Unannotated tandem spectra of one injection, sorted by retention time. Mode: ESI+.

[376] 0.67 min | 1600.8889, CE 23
150.707 78
161.115 87
223.726 78
841.257 100
860.945 81
1205.047 100
1500.358 89

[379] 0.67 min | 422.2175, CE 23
101.933 86
110.026 87
155.021 90
206.963 100
247.126 97

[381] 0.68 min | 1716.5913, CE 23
428.411 89
538.875 92
598.180 89
1559.511 100
1599.498 98

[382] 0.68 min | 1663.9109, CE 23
174.682 69
205.148 69
307.910 67
386.764 65
498.573 65
522.517 75
645.421 77
1333.770 79
1658.873 100

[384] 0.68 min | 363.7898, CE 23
58.056 80
157.815 91
219.074 100
300.013 92

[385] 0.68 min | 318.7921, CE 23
77.991 85
80.047 86
148.183 88
253.978 100
266.890 88

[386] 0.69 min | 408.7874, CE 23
60.075 71
60.077 70
90.028 73
104.066 80
124.922 72
168.112 76
267.955 93
318.793 100
403.688 82

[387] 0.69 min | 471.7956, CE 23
58.964 48
62.076 52
86.047 73
160.944 67
202.066 100
248.193 60
266.855 50

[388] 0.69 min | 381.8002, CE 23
85.868 93
234.086 100

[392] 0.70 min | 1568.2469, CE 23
153.042 71
167.356 67
169.241 78
195.129 100
208.002 72
268.684 74
285.023 75
566.699 70
637.697 69
798.959 67
1160.972 76

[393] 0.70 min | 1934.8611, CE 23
165.560 100
166.165 91
175.121 85
178.430 91
183.618 77
200.628 97
209.253 79
307.630 100
318.739 91
336.814 85
363.415 81
393.848 86
427.833 91
1606.318 93

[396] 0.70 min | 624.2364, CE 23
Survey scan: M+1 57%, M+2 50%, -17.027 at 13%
105.149 83
118.518 87
229.641 84
475.541 97
479.648 100

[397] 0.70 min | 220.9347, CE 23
49.899 17
51.001 18
51.006 22
90.977 100
94.028 17
98.110 19
123.136 18
125.998 21

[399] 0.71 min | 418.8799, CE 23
61.063 69
97.866 66
130.862 61
136.044 87
362.998 100

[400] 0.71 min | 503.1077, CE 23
70.994 20
98.930 21
98.941 22
100.015 19
141.183 17
167.055 20
217.944 20
251.937 20
259.862 26
260.328 23
281.052 32
299.062 100
386.858 23
415.036 67
438.433 20
442.246 22

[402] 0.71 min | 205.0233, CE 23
130.876 11
154.183 10
201.069 12
201.760 10
205.023 100

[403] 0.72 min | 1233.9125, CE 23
152.325 100
155.209 84
201.364 86

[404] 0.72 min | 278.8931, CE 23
58.352 92
74.613 84
77.842 82
80.691 95
84.640 92
88.978 100
89.485 94
107.488 93
122.387 86
125.628 82
141.143 92

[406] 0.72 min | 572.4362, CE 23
143.045 74
396.930 83
510.798 100
521.018 99

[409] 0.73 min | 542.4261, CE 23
232.082 76
343.882 95
403.388 76
439.907 76
463.459 100
509.744 99

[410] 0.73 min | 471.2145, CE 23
58.978 21
71.954 21
173.900 17
200.020 20
310.954 21
322.080 20
322.126 18
323.089 21
348.979 21
440.936 20
471.213 100

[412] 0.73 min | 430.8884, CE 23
90.001 30
248.999 30
360.029 58
361.027 100
424.968 36

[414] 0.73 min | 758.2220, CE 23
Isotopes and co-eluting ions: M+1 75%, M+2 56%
80.948 5
83.900 5
149.045 13
167.056 15
221.085 14
225.044 14
239.095 23
281.051 38
293.111 4
295.104 10
295.259 4
299.062 100
341.019 14
355.070 34
359.028 44
415.036 47
429.089 71
503.107 59

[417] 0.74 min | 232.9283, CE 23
88.978 100
131.038 82
214.918 97

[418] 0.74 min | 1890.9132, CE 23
198.555 74
206.106 66
267.102 73
272.580 66
421.987 84
1012.973 74
1233.793 85
1362.444 79
1371.602 83
1766.151 100

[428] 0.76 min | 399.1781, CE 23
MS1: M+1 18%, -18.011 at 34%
53.925 3
53.929 3
285.760 3
399.178 100

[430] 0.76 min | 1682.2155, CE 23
170.761 72
266.291 72
354.260 83
471.375 77
559.934 74
589.346 75
1079.015 74
1216.287 93
1252.872 100

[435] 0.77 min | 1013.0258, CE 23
165.135 76
168.214 78
178.006 79
202.194 87
763.913 100
847.978 89

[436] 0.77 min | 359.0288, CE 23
55.264 85
55.697 86
104.802 90
113.627 82
149.705 100
167.586 81
178.405 93
215.912 86

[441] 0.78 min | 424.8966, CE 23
59.003 96
100.002 85
145.829 100
260.260 96

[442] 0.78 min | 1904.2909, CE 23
239.966 100
273.918 75
315.245 77
372.728 86
380.500 90
1131.463 92
1343.770 91

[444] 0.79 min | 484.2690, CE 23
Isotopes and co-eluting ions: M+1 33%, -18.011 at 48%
95.028 30
98.909 31
126.888 27
209.056 32
246.858 31
484.276 100

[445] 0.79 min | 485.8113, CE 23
67.309 70
75.503 67
85.297 68
93.570 71
104.148 69
238.035 78
285.493 65
362.043 100
423.889 73

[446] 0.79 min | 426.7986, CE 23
58.055 84
60.049 97
71.092 73
115.909 77
218.933 100
266.301 80
337.109 93
341.295 83

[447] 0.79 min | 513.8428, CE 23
79.070 98
234.236 92
271.228 100
299.822 81
353.787 85

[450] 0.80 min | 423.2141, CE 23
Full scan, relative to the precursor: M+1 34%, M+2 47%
86.878 6
88.978 9
121.087 6
162.023 6
231.941 6
383.281 6
423.213 100

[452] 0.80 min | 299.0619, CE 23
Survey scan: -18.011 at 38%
53.076 64
94.081 78
118.941 63
299.063 100

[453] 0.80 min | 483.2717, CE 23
93.874 12
253.079 12
393.192 13
483.271 100

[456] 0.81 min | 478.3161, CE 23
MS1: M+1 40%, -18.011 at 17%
59.892 85
62.135 89
67.110 78
70.704 100
85.442 88
138.876 96
143.393 79
187.684 86
421.158 90

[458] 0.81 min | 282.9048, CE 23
66.089 52
112.951 53
173.140 55
202.089 100
226.965 57

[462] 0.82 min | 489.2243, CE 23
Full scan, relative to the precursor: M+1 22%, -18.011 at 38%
189.122 8
300.807 7
389.869 7
489.225 100

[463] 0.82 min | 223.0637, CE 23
51.570 15
53.283 12
54.131 13
63.411 12
109.219 13
223.064 100

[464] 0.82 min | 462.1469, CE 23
63.032 74
65.931 100
70.052 72
104.143 72
153.911 76
233.888 73
305.119 75
456.854 84

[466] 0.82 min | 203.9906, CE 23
130.857 17
202.090 23
203.990 100

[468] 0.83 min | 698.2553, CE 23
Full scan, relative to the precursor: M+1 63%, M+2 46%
80.984 43
88.978 59
97.015 44
221.085 83
239.095 88
285.853 39
295.103 62
333.674 46
343.311 42
369.120 100
605.098 48

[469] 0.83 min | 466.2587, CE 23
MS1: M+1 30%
57.075 100
103.104 88
215.046 95
259.195 98
276.737 86
359.836 92

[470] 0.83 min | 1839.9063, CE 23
169.795 100
247.122 83
285.732 91
583.439 88
612.399 90
952.174 89

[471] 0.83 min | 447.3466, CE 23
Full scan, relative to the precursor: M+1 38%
73.018 99
116.896 93
118.003 92
129.036 85
161.057 95
213.058 82
214.964 94
266.234 86
412.921 100

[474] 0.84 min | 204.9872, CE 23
88.978 21
90.996 11
188.919 10
204.987 100

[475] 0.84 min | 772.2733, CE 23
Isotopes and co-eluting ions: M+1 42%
81.002 54
133.976 58
184.889 58
202.089 100
348.779 62
357.690 62
369.123 78
632.249 57
736.174 60

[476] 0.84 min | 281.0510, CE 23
55.017 38
129.841 42
245.062 40
281.050 100

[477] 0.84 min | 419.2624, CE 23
56.875 82
65.273 82
69.134 80
92.800 83
114.780 99
117.800 90
126.411 79
225.693 96
325.312 100
340.171 92
379.326 84

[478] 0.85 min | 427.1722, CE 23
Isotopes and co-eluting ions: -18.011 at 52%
133.129 22
199.069 20
202.066 27
427.174 100

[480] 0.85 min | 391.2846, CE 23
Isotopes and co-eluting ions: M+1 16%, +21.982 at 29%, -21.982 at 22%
58.998 100
64.883 87
88.978 85
105.852 92
225.073 89
330.239 81
354.865 99
387.034 86

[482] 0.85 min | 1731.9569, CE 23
157.226 79
209.236 87
249.378 78
492.556 99
571.860 78
958.060 84
1176.831 100

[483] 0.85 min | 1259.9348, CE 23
155.604 67
158.588 65
164.674 64
202.089 100
815.828 61

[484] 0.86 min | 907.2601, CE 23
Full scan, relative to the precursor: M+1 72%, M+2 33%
100.031 50
107.967 80
177.185 63
202.089 100
206.965 56
588.758 66
648.348 56

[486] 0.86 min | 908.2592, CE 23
185.219 94
355.072 100
492.754 99
823.184 98

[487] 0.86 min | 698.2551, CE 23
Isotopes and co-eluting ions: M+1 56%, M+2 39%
165.948 76
346.166 70
351.398 71
351.803 76
378.858 71
398.367 65
642.273 100

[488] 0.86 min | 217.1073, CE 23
76.014 22
112.859 21
151.037 19
155.070 38
192.927 25
217.107 100

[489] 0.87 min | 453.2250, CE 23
108.024 33
108.146 40
159.852 36
219.093 34
229.209 45
319.357 33
453.225 100

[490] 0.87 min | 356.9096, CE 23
55.976 91
152.833 95
239.079 100

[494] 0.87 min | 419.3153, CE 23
163.142 51
202.089 100
222.898 53
350.892 54
405.359 52

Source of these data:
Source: Homo sapiens
Acquired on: Thermo Orbitrap Exploris 240
Study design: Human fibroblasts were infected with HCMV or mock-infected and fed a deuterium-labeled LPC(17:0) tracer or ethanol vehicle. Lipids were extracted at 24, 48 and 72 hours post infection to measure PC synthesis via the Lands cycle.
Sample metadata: strain: HFF-hTERT fibroblasts; time: 72 hours post infection; material: cultured fibroblast cells; treatment: HCMV infection (TB40/E-GFP)
Project: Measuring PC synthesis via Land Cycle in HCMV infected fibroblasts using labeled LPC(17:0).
